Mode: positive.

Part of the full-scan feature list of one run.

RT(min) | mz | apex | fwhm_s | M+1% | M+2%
0.08 | 142.968 | 1.7e1 | 4 | - | -
0.08 | 115.964 | 6.7e0 | 4 | - | -
0.08 | 151.955 | 6.1e0 | 3 | - | -
0.09 | 453.804 | 6.1e0 | 4 | - | -
0.14 | 118.942 | 8.3e0 | 4 | - | -
0.14 | 128.957 | 2.3e1 | 7 | - | -
0.14 | 145.964 | 9.9e0 | 5 | - | -
0.15 | 142.958 | 1.1e1 | 5 | - | -
0.15 | 114.971 | 1.0e1 | 4 | - | -
0.19 | 155.011 | 2.6e1 | 4 | - | -
0.19 | 142.967 | 1.5e1 | 5 | - | -
0.19 | 453.789 | 6.1e0 | 4 | - | -
0.21 | 114.071 | 5.1e0 | 4 | - | -
0.23 | 118.945 | 1.1e1 | 4 | - | -
0.24 | 145.933 | 2.2e1 | 15 | - | -
0.25 | 186.959 | 2.4e1 | 3 | - | -
0.25 | 143.964 | 2.2e1 | 8 | - | -
0.26 | 142.963 | 1.4e1 | 3 | - | -
0.27 | 184.993 | 5.1e0 | 4 | - | -
0.29 | 118.945 | 1.1e1 | 5 | - | -
0.31 | 158.004 | 8.1e0 | 4 | - | -
0.31 | 156.966 | 7.1e0 | 7 | - | -
0.32 | 102.091 | 2.1e1 | 19 | - | -
0.32 | 185.988 | 1.1e1 | 2 | - | -
0.35 | 158.964 | 4.6e1 | 6 | - | -
0.35 | 128.956 | 3.1e1 | 4 | - | -
0.36 | 186.964 | 1.7e1 | 4 | - | -
0.36 | 102.014 | 5.1e0 | 4 | - | -
0.38 | 155.007 | 2.5e1 | 15 | - | -
0.40 | 149.959 | 6.1e0 | 5 | - | -
0.41 | 158.966 | 4.5e1 | 19 | - | -
0.41 | 130.971 | 2.1e1 | 4 | - | -
0.41 | 117.942 | 1.7e1 | 5 | - | -
0.42 | 118.937 | 6.1e0 | 5 | - | -
0.43 | 142.966 | 1.4e1 | 8 | - | -
0.43 | 154.965 | 6.7e0 | 5 | - | -
0.45 | 117.938 | 1.1e1 | 5 | - | -
0.45 | 145.963 | 8.9e0 | 4 | - | -
0.45 | 281.059 | 8.1e0 | 6 | - | -
0.47 | 102.094 | 2.4e1 | 12 | - | -
0.47 | 145.937 | 2.3e1 | 6 | - | -
0.47 | 102.015 | 8.1e0 | 6 | - | -
0.47 | 114.071 | 5.9e0 | 4 | - | -
0.48 | 185.988 | 1.2e1 | 4 | - | -
0.51 | 118.941 | 1.1e1 | 3 | - | -
0.51 | 114.972 | 9.1e0 | 3 | - | -
0.51 | 163.102 | 6.1e0 | 5 | - | -
0.55 | 106.995 | 7.1e0 | 7 | - | -
0.56 | 117.938 | 9.1e0 | 4 | - | -
0.56 | 281.061 | 7.1e0 | 4 | - | -
0.57 | 163.938 | 5.1e0 | 2 | - | -
0.58 | 143.960 | 1.7e1 | 4 | - | -
0.59 | 160.990 | 5.1e0 | 5 | - | -
0.62 | 114.964 | 6.1e0 | 4 | - | -
0.63 | 102.094 | 1.8e1 | 8 | - | -
0.63 | 142.961 | 1.1e1 | 4 | - | -
0.63 | 185.990 | 8.2e0 | 4 | - | -
0.63 | 107.953 | 7.1e0 | 5 | - | -
0.64 | 146.938 | 5.1e0 | 4 | - | -
0.65 | 145.931 | 1.3e1 | 4 | - | -
0.66 | 117.938 | 1.8e1 | 2 | - | -
0.69 | 146.167 | 3.2e1 | 3 | - | -
0.69 | 274.979 | 1.7e1 | 3 | - | -
0.70 | 152.037 | 1.8e1 | 4 | - | -
0.70 | 156.017 | 1.6e1 | 4 | - | -
0.70 | 473.842 | 1.0e1 | 4 | - | -
0.71 | 441.881 | 4.6e1 | 3 | - | -
0.71 | 100.025 | 4.5e1 | 4 | - | -
0.71 | 296.948 | 4.3e1 | 3 | - | -
0.71 | 123.041 | 4.2e1 | 4 | - | -
0.71 | 526.902 | 4.1e1 | 3 | - | -
0.71 | 411.928 | 4.1e1 | 3 | - | -
0.71 | 242.004 | 3.7e1 | 4 | - | -
0.71 | 442.879 | 3.3e1 | 2 | - | -
0.71 | 613.863 | 2.6e1 | 3 | - | -
0.71 | 172.070 | 2.5e1 | 4 | - | -
0.71 | 754.871 | 2.4e1 | 3 | - | -
0.71 | 529.859 | 2.3e1 | 3 | - | -
0.71 | 105.963 | 1.5e1 | 4 | - | -
0.72 | 171.072 | 2.4e1 | 4 | - | -
0.72 | 151.952 | 2.0e1 | 4 | - | -
0.73 | 300.905 | 4.4e1 | 4 | - | -
0.74 | 113.967 | 2.8e1 | 4 | - | -
0.77 | 980.561 | 3.0e1 | 3 | - | -
0.78 | 1157.474 | 3.8e1 | 3 | - | -
0.79 | 1256.401 | 3.8e1 | 3 | - | -
0.80 | 956.543 | 4.4e1 | 3 | - | -
0.80 | 1380.386 | 4.4e1 | 3 | - | -
0.80 | 1078.485 | 4.3e1 | 2 | - | -
0.83 | 336.955 | 4.6e1 | 2 | - | -
0.84 | 120.068 | 3.8e1 | 3 | - | -
0.85 | 320.968 | 2.5e1 | 3 | - | -
0.85 | 570.821 | 2.2e1 | 4 | - | -
0.85 | 225.017 | 1.8e1 | 3 | - | -
0.92 | 161.092 | 4.4e1 | 5 | - | -
0.93 | 475.181 | 3.5e1 | 3 | - | -
0.94 | 503.206 | 3.9e1 | 4 | - | -
0.94 | 115.042 | 3.3e1 | 6 | - | -
0.95 | 109.030 | 3.8e1 | 2 | - | -
0.95 | 542.139 | 3.8e1 | 3 | - | -
